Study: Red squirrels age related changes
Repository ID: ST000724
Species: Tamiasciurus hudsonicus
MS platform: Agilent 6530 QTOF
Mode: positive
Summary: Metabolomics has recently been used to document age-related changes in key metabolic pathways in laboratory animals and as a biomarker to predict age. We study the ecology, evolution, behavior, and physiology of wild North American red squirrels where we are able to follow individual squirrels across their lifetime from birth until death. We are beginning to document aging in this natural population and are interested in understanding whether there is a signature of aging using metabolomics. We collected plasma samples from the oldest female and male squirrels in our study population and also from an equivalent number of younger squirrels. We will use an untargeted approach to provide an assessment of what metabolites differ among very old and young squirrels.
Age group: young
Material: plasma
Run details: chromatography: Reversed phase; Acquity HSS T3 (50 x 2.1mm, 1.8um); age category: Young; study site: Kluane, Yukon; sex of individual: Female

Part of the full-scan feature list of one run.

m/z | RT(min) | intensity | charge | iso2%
401.268 | 22.51 | 5.7e3 | - | -
707.486 | 22.51 | 4.0e3 | - | -
388.761 | 22.51 | 3.9e3 | - | -
104.107 | 22.51 | 3.4e3 | - | -
463.334 | 22.51 | 3.3e3 | - | -
372.312 | 22.52 | 1.0e4 | 1 | -
451.792 | 22.52 | 8.6e3 | 2 | -
263.237 | 22.52 | 8.4e3 | - | -
197.120 | 22.52 | 8.1e3 | - | -
283.642 | 22.52 | 7.7e3 | - | -
783.995 | 22.52 | 4.8e3 | 2 | -
282.642 | 22.52 | 3.8e3 | - | -
751.510 | 22.52 | 3.6e3 | - | -
460.778 | 22.52 | 3.4e3 | - | -
590.303 | 22.52 | 3.2e3 | - | -
305.155 | 22.52 | 3.2e3 | - | -
365.266 | 22.53 | 1.8e4 | 1 | -
512.458 | 22.53 | 1.6e4 | 1 | -
538.315 | 22.53 | 7.8e3 | - | -
304.155 | 22.53 | 6.0e3 | 2 | -
284.640 | 22.53 | 4.5e3 | - | -
339.289 | 22.53 | 4.4e3 | - | -
251.199 | 22.53 | 4.1e3 | - | -
325.272 | 22.53 | 4.0e3 | - | -
468.311 | 22.54 | 1.5e4 | 1 | 10
256.263 | 22.54 | 8.1e3 | - | -
391.328 | 22.54 | 6.9e3 | - | -
490.300 | 22.54 | 4.6e3 | - | -
141.959 | 22.54 | 6.8e3 | - | -
302.649 | 22.55 | 6.9e3 | 2 | -
393.301 | 22.55 | 5.5e3 | 1 | -
260.658 | 22.55 | 5.4e3 | - | -
101.965 | 22.55 | 3.8e3 | - | -
369.345 | 22.55 | 3.6e3 | - | -
415.283 | 22.56 | 1.2e4 | 1 | -
567.339 | 22.56 | 6.1e3 | - | -
473.326 | 22.57 | 9.7e3 | - | -
349.272 | 22.57 | 8.5e3 | 1 | -
491.335 | 22.57 | 8.0e3 | 1 | -
253.216 | 22.57 | 7.1e3 | - | -
463.338 | 22.57 | 6.1e3 | - | -
461.325 | 22.57 | 6.0e3 | - | -
311.261 | 22.57 | 5.7e3 | - | -
283.263 | 22.57 | 3.6e3 | - | -
883.539 | 22.57 | 3.6e3 | - | -
399.769 | 22.57 | 3.4e3 | - | -
475.339 | 22.58 | 1.8e4 | 1 | -
261.221 | 22.58 | 1.6e4 | 1 | -
323.200 | 22.58 | 1.1e4 | - | -
333.152 | 22.58 | 8.9e3 | - | -
159.093 | 22.58 | 8.2e3 | - | -
301.211 | 22.58 | 7.3e3 | - | -
305.244 | 22.58 | 6.0e3 | - | -
328.150 | 22.58 | 3.9e3 | - | -
243.210 | 22.58 | 3.8e3 | - | -
604.323 | 22.59 | 3.9e3 | - | -
840.539 | 22.59 | 3.9e3 | - | -
858.520 | 22.60 | 4.6e3 | 1 | 96
552.330 | 22.60 | 1.5e4 | 2 | -
805.023 | 22.60 | 1.3e4 | 2 | -
808.032 | 22.60 | 1.2e4 | 2 | -
464.317 | 22.60 | 9.4e3 | - | -
814.013 | 22.60 | 5.3e3 | 2 | -
240.101 | 22.61 | 3.6e3 | - | -
504.312 | 22.62 | 1.2e4 | - | -
998.701 | 22.62 | 1.1e4 | - | -
558.354 | 22.62 | 1.1e4 | 1 | -
297.278 | 22.62 | 7.8e3 | - | -
608.327 | 22.62 | 4.4e3 | 1 | -
551.338 | 22.62 | 3.8e3 | - | -
614.342 | 22.62 | 3.7e3 | 1 | -
505.326 | 22.62 | 3.7e3 | - | -
337.272 | 22.63 | 1.5e4 | 1 | -
408.777 | 22.63 | 4.6e3 | 2 | -
415.322 | 22.64 | 1.9e4 | 1 | -
352.180 | 22.64 | 8.5e3 | - | -
535.349 | 22.64 | 8.1e3 | 2 | -
335.254 | 22.64 | 5.8e3 | - | -
487.354 | 22.64 | 4.6e3 | - | -
650.431 | 22.64 | 3.7e3 | - | -
273.666 | 22.65 | 1.6e4 | - | -
466.331 | 22.65 | 1.1e4 | 1 | -
99.969 | 22.65 | 9.2e3 | - | -
598.380 | 22.65 | 8.5e3 | - | -
140.995 | 22.65 | 7.4e3 | - | -
293.181 | 22.65 | 5.5e3 | - | -
575.396 | 22.65 | 4.5e3 | - | -
453.350 | 22.65 | 4.0e3 | - | -
606.347 | 22.65 | 3.9e3 | - | -
818.501 | 22.65 | 3.8e3 | 2 | -
597.354 | 22.65 | 3.2e3 | - | -
647.439 | 22.65 | 3.2e3 | - | -
145.954 | 22.65 | 1.1e4 | - | -
168.983 | 22.65 | 8.6e3 | - | -
186.981 | 22.65 | 8.5e3 | - | -
884.531 | 22.65 | 4.7e3 | 2 | -
620.694 | 22.65 | 4.3e3 | - | -
631.451 | 22.65 | 4.2e3 | - | -
349.273 | 22.65 | 4.2e3 | - | -
635.378 | 22.65 | 3.9e3 | - | -
906.542 | 22.65 | 3.7e3 | 2 | -
477.335 | 22.65 | 3.7e3 | - | -
840.511 | 22.65 | 3.6e3 | 1 | 51
796.485 | 22.65 | 3.5e3 | - | -
540.499 | 22.65 | 3.5e3 | - | -
612.356 | 22.65 | 3.2e3 | - | -
626.697 | 22.65 | 3.2e3 | 3 | -
743.448 | 22.65 | 3.1e3 | 2 | -
964.655 | 22.66 | 1.3e4 | 1 | 23
419.316 | 22.66 | 1.3e4 | 1 | -
436.343 | 22.66 | 6.5e3 | - | -
831.501 | 22.66 | 5.6e3 | 1 | -
853.516 | 22.66 | 5.3e3 | 2 | -
787.474 | 22.66 | 4.5e3 | 2 | -
876.027 | 22.66 | 4.4e3 | - | -
591.351 | 22.66 | 4.2e3 | 3 | -
574.385 | 22.66 | 4.2e3 | - | -
765.460 | 22.66 | 4.1e3 | 2 | -
862.519 | 22.66 | 4.0e3 | 2 | -
606.021 | 22.66 | 4.0e3 | - | -
650.047 | 22.66 | 3.7e3 | - | -
572.364 | 22.66 | 3.6e3 | - | -
576.670 | 22.66 | 3.5e3 | 3 | -
841.002 | 22.66 | 3.4e3 | 2 | -
807.510 | 22.66 | 3.4e3 | - | -
648.726 | 22.66 | 3.2e3 | - | -
797.010 | 22.66 | 3.1e3 | - | -
290.649 | 22.67 | 1.6e4 | - | -
311.161 | 22.67 | 1.1e4 | 2 | -
550.383 | 22.67 | 7.9e3 | - | -
554.330 | 22.67 | 6.2e3 | - | -
291.647 | 22.67 | 6.1e3 | - | -
432.774 | 22.67 | 4.9e3 | - | -
289.649 | 22.67 | 4.4e3 | - | -
544.844 | 22.67 | 3.6e3 | - | -
552.831 | 22.68 | 1.3e4 | 2 | -
814.010 | 22.68 | 1.2e4 | 2 | -
809.033 | 22.68 | 4.9e3 | - | -
551.831 | 22.68 | 3.7e3 | - | -
813.510 | 22.68 | 3.3e3 | - | -
506.360 | 22.70 | 4.0e3 | - | -
282.165 | 22.72 | 1.1e4 | - | -
311.163 | 22.72 | 9.1e3 | 2 | -
553.829 | 22.72 | 6.8e3 | - | -
312.161 | 22.72 | 4.7e3 | 2 | -
783.999 | 22.72 | 4.2e3 | 2 | -
522.824 | 22.72 | 4.1e3 | - | -
548.833 | 22.72 | 3.2e3 | - | -
504.306 | 22.73 | 1.4e4 | - | -
143.959 | 22.73 | 1.3e4 | - | -
329.247 | 22.73 | 1.2e4 | - | -
808.026 | 22.73 | 1.1e4 | 2 | -
184.985 | 22.73 | 9.5e3 | - | -
140.995 | 22.73 | 3.6e3 | - | -
634.046 | 22.73 | 3.2e3 | - | -
433.781 | 22.74 | 1.6e4 | 2 | -
361.169 | 22.74 | 1.2e4 | - | -
784.992 | 22.74 | 7.1e3 | 2 | -
650.049 | 22.74 | 4.9e3 | - | -
620.698 | 22.74 | 4.5e3 | 3 | -
633.715 | 22.74 | 4.5e3 | 3 | -
606.018 | 22.74 | 4.1e3 | - | -
664.722 | 22.74 | 3.9e3 | 3 | -
663.065 | 22.74 | 3.8e3 | - | -
648.728 | 22.74 | 3.8e3 | - | -
663.413 | 22.74 | 3.8e3 | - | -
421.783 | 22.75 | 1.9e4 | 2 | -
963.575 | 22.75 | 1.7e4 | 2 | -
985.590 | 22.75 | 1.4e4 | 2 | -
873.042 | 22.75 | 1.1e4 | 2 | -
895.057 | 22.75 | 1.0e4 | 2 | -
917.069 | 22.75 | 1.0e4 | 2 | -
851.032 | 22.75 | 1.0e4 | 2 | -
964.589 | 22.75 | 9.9e3 | - | -
619.295 | 22.75 | 9.5e3 | 1 | -
807.008 | 22.75 | 8.7e3 | 2 | -
459.807 | 22.75 | 8.0e3 | - | -
939.081 | 22.75 | 7.9e3 | 2 | -
343.194 | 22.75 | 6.6e3 | - | -
961.096 | 22.75 | 6.6e3 | 2 | -
441.299 | 22.75 | 6.3e3 | - | -
983.113 | 22.75 | 5.6e3 | 2 | -
694.439 | 22.75 | 4.8e3 | - | -
287.236 | 22.75 | 4.5e3 | - | -
872.560 | 22.75 | 4.1e3 | - | -
980.667 | 22.75 | 3.3e3 | 1 | -
619.037 | 22.75 | 3.1e3 | - | -
809.491 | 22.75 | 1.5e4 | 2 | -
787.475 | 22.75 | 1.3e4 | 2 | -
335.254 | 22.75 | 1.1e4 | - | -
339.288 | 22.75 | 1.1e4 | - | -
765.463 | 22.75 | 9.3e3 | 2 | -
829.017 | 22.75 | 9.0e3 | 2 | -
614.346 | 22.75 | 7.5e3 | - | -
374.325 | 22.75 | 6.9e3 | - | -
842.548 | 22.75 | 6.6e3 | 1 | 30
743.449 | 22.75 | 6.4e3 | 2 | -
965.076 | 22.75 | 5.1e3 | - | -
762.979 | 22.75 | 4.6e3 | 2 | -
860.521 | 22.75 | 4.5e3 | 1 | -
313.274 | 22.75 | 4.0e3 | - | -
104.107 | 22.75 | 3.9e3 | - | -
818.526 | 22.75 | 3.4e3 | - | -
884.532 | 22.75 | 3.4e3 | 1 | 101
544.342 | 22.76 | 1.9e4 | 1 | -
309.241 | 22.76 | 9.8e3 | 1 | -
556.367 | 22.76 | 9.2e3 | - | -
263.237 | 22.76 | 8.5e3 | 1 | -
520.342 | 22.76 | 7.2e3 | - | -
463.341 | 22.76 | 6.3e3 | - | -
848.568 | 22.76 | 6.2e3 | 1 | -
556.852 | 22.76 | 4.5e3 | - | -
868.556 | 22.76 | 4.0e3 | 1 | 69
533.371 | 22.76 | 3.9e3 | - | -
510.361 | 22.76 | 3.7e3 | - | -
610.411 | 22.76 | 3.7e3 | - | -
598.305 | 22.76 | 3.5e3 | - | -
883.520 | 22.76 | 3.4e3 | - | -
521.355 | 22.76 | 3.1e3 | - | -
558.361 | 22.76 | 3.1e3 | - | -
629.438 | 22.77 | 1.1e4 | 1 | -
542.325 | 22.77 | 1.1e4 | - | -
443.314 | 22.77 | 9.8e3 | - | -
376.171 | 22.77 | 8.4e3 | 1 | -
467.206 | 22.77 | 7.5e3 | - | -
434.790 | 22.77 | 5.6e3 | - | -
566.328 | 22.77 | 5.6e3 | - | -
271.242 | 22.77 | 5.5e3 | - | -
647.443 | 22.77 | 4.6e3 | - | -
649.451 | 22.77 | 4.4e3 | - | -
627.424 | 22.77 | 3.9e3 | - | -
289.252 | 22.77 | 3.5e3 | - | -
570.362 | 22.77 | 3.2e3 | - | -
477.355 | 22.78 | 1.6e4 | 1 | -
600.429 | 22.78 | 1.5e4 | 1 | -
631.453 | 22.78 | 1.5e4 | - | -
622.388 | 22.78 | 1.2e4 | - | -
362.191 | 22.78 | 1.2e4 | 1 | 14
479.339 | 22.78 | 6.8e3 | 1 | -
330.166 | 22.78 | 5.6e3 | - | -
475.337 | 22.78 | 5.3e3 | - | -
341.164 | 22.78 | 4.4e3 | - | -
491.344 | 22.78 | 3.4e3 | - | -
325.214 | 22.79 | 1.2e4 | - | -
335.167 | 22.79 | 1.1e4 | 1 | -
325.266 | 22.79 | 8.6e3 | - | -
467.316 | 22.79 | 7.4e3 | - | -
316.231 | 22.79 | 5.8e3 | 1 | -
365.199 | 22.79 | 4.1e3 | - | -
180.614 | 22.79 | 4.1e3 | - | -
360.221 | 22.79 | 3.6e3 | - | -
458.336 | 22.80 | 7.9e3 | - | -
160.101 | 22.80 | 6.9e3 | - | -
428.790 | 22.80 | 5.1e3 | - | -
429.301 | 22.80 | 5.0e3 | - | -
625.436 | 22.80 | 3.9e3 | - | -
413.324 | 22.80 | 1.3e4 | 1 | -
721.504 | 22.80 | 1.0e4 | 1 | -
369.301 | 22.80 | 9.2e3 | - | -
765.528 | 22.80 | 8.1e3 | 1 | -
587.430 | 22.80 | 4.0e3 | - | -
504.323 | 22.80 | 4.0e3 | 2 | -
417.334 | 22.80 | 3.8e3 | - | -
421.323 | 22.80 | 3.5e3 | - | -
589.430 | 22.81 | 1.8e4 | 1 | -
545.400 | 22.81 | 1.8e4 | - | -
501.375 | 22.81 | 1.7e4 | - | -
677.478 | 22.81 | 1.3e4 | 1 | -
366.196 | 22.81 | 7.5e3 | 1 | -
445.325 | 22.81 | 6.1e3 | 1 | -
584.470 | 22.81 | 5.8e3 | - | -
628.492 | 22.81 | 5.7e3 | - | -
690.470 | 22.81 | 3.5e3 | - | -
630.440 | 22.81 | 3.4e3 | - | -
273.257 | 22.82 | 4.2e3 | - | -
530.359 | 22.83 | 1.7e4 | 1 | -
488.312 | 22.83 | 1.7e4 | - | -
393.298 | 22.83 | 1.6e4 | 1 | -
99.969 | 22.84 | 1.3e4 | - | -
140.995 | 22.84 | 1.1e4 | - | -
141.960 | 22.84 | 8.4e3 | - | -
223.169 | 22.84 | 6.6e3 | - | -
252.643 | 22.84 | 4.4e3 | - | -
142.991 | 22.84 | 4.0e3 | - | -
288.671 | 22.85 | 1.6e4 | 2 | -
145.954 | 22.85 | 1.4e4 | 1 | -
453.335 | 22.85 | 5.0e3 | 1 | -
101.965 | 22.85 | 4.7e3 | - | -
557.369 | 22.85 | 4.6e3 | - | -
297.657 | 22.85 | 4.4e3 | - | -
182.968 | 22.85 | 4.2e3 | - | -
116.986 | 22.85 | 3.6e3 | - | -
445.330 | 22.85 | 3.9e3 | - | -
363.252 | 22.86 | 6.6e3 | - | -
464.370 | 22.86 | 4.6e3 | - | -
485.309 | 22.86 | 4.4e3 | - | -
377.302 | 22.87 | 8.7e3 | 1 | -
732.479 | 22.88 | 1.3e4 | 1 | -
356.190 | 22.88 | 8.8e3 | - | -
341.201 | 22.88 | 7.6e3 | - | -
678.467 | 22.88 | 5.8e3 | 1 | -
365.267 | 22.88 | 4.6e3 | - | -
274.674 | 22.88 | 4.4e3 | - | -
338.199 | 22.88 | 4.0e3 | - | -
868.536 | 22.88 | 3.6e3 | 1 | -
253.650 | 22.88 | 3.5e3 | - | -
455.328 | 22.88 | 3.2e3 | - | -
379.217 | 22.89 | 1.9e4 | 1 | -
354.197 | 22.89 | 1.9e4 | - | -
551.433 | 22.89 | 1.7e4 | - | -
379.278 | 22.89 | 1.6e4 | 1 | -
542.325 | 22.89 | 1.0e4 | - | -
393.220 | 22.89 | 8.7e3 | 1 | -
352.203 | 22.89 | 7.9e3 | - | -
337.232 | 22.89 | 7.7e3 | - | -
345.213 | 22.89 | 7.5e3 | 1 | -
519.334 | 22.89 | 7.0e3 | - | -
635.466 | 22.89 | 6.3e3 | - | -
301.213 | 22.89 | 6.2e3 | - | -
626.449 | 22.89 | 6.0e3 | - | -
416.223 | 22.89 | 5.9e3 | - | -
629.437 | 22.89 | 5.9e3 | - | -
700.451 | 22.89 | 5.3e3 | 1 | 32
425.228 | 22.89 | 5.1e3 | - | -
627.442 | 22.89 | 5.0e3 | - | -
557.382 | 22.89 | 5.0e3 | - | -
495.351 | 22.89 | 4.7e3 | - | -
648.419 | 22.89 | 4.6e3 | - | -
467.324 | 22.89 | 4.4e3 | - | -
647.451 | 22.89 | 4.2e3 | - | -
489.350 | 22.89 | 4.1e3 | - | -
493.348 | 22.89 | 4.0e3 | - | -
501.354 | 22.89 | 3.9e3 | - | -
832.559 | 22.89 | 3.7e3 | - | -
599.415 | 22.89 | 3.6e3 | - | -
852.546 | 22.89 | 3.6e3 | 1 | 107
673.427 | 22.89 | 3.1e3 | 1 | -
523.360 | 22.90 | 1.8e4 | - | -
353.245 | 22.90 | 1.6e4 | - | -
375.228 | 22.90 | 1.5e4 | 1 | -
369.210 | 22.90 | 1.4e4 | - | -
307.264 | 22.90 | 1.1e4 | - | -
387.185 | 22.90 | 8.8e3 | - | -
408.308 | 22.90 | 8.7e3 | - | -
363.184 | 22.90 | 7.7e3 | - | -
393.293 | 22.90 | 6.7e3 | - | -
370.215 | 22.90 | 6.4e3 | - | -
306.275 | 22.90 | 6.1e3 | - | -
284.294 | 22.90 | 5.3e3 | - | -
616.442 | 22.90 | 4.2e3 | - | -
649.445 | 22.90 | 4.1e3 | 1 | -
389.185 | 22.90 | 4.0e3 | - | -
573.406 | 22.90 | 3.9e3 | - | -
563.395 | 22.90 | 3.9e3 | - | -
406.179 | 22.90 | 3.6e3 | - | -
876.539 | 22.90 | 3.5e3 | 1 | -
630.421 | 22.90 | 3.4e3 | - | -
433.325 | 22.90 | 3.3e3 | - | -
365.183 | 22.90 | 3.2e3 | - | -
357.186 | 22.90 | 3.1e3 | - | -
569.384 | 22.90 | 2.0e4 | 1 | 18
339.288 | 22.90 | 1.0e4 | 1 | -
435.326 | 22.90 | 3.4e3 | - | -
858.576 | 22.90 | 3.2e3 | 1 | -
168.615 | 22.91 | 6.0e3 | 2 | -
186.981 | 22.92 | 1.1e4 | - | -
99.969 | 22.93 | 1.1e4 | - | -
323.254 | 22.93 | 4.3e3 | - | -
182.964 | 22.94 | 4.8e3 | - | -
567.372 | 22.95 | 1.8e4 | 1 | -
483.345 | 22.95 | 6.2e3 | 1 | -
578.416 | 22.95 | 9.6e3 | 1 | -
875.708 | 22.95 | 9.2e3 | 1 | -
495.346 | 22.95 | 7.8e3 | - | -
447.344 | 22.95 | 7.6e3 | 1 | -
483.350 | 22.95 | 6.4e3 | - | -
735.522 | 22.95 | 6.2e3 | - | -
339.282 | 22.95 | 6.1e3 | - | -
779.545 | 22.95 | 5.2e3 | - | -
671.569 | 22.95 | 5.2e3 | 1 | -
829.722 | 22.95 | 4.5e3 | 1 | -
521.372 | 22.95 | 4.5e3 | - | -
536.406 | 22.95 | 4.4e3 | - | -
905.754 | 22.95 | 4.4e3 | - | -
823.572 | 22.95 | 4.4e3 | - | -
479.355 | 22.95 | 4.3e3 | - | -
657.429 | 22.95 | 4.2e3 | 1 | -
591.441 | 22.95 | 3.8e3 | - | -
683.448 | 22.95 | 3.7e3 | 1 | -
405.233 | 22.95 | 3.7e3 | - | -
421.325 | 22.95 | 3.6e3 | - | -
551.391 | 22.95 | 3.6e3 | - | -
663.470 | 22.95 | 3.5e3 | 1 | -
563.403 | 22.95 | 3.5e3 | 1 | -
509.361 | 22.95 | 3.2e3 | - | -
518.324 | 22.96 | 1.9e4 | - | -
613.444 | 22.96 | 1.8e4 | - | -
378.204 | 22.96 | 1.8e4 | 1 | -
467.206 | 22.96 | 1.7e4 | 1 | -
544.341 | 22.96 | 1.5e4 | - | -
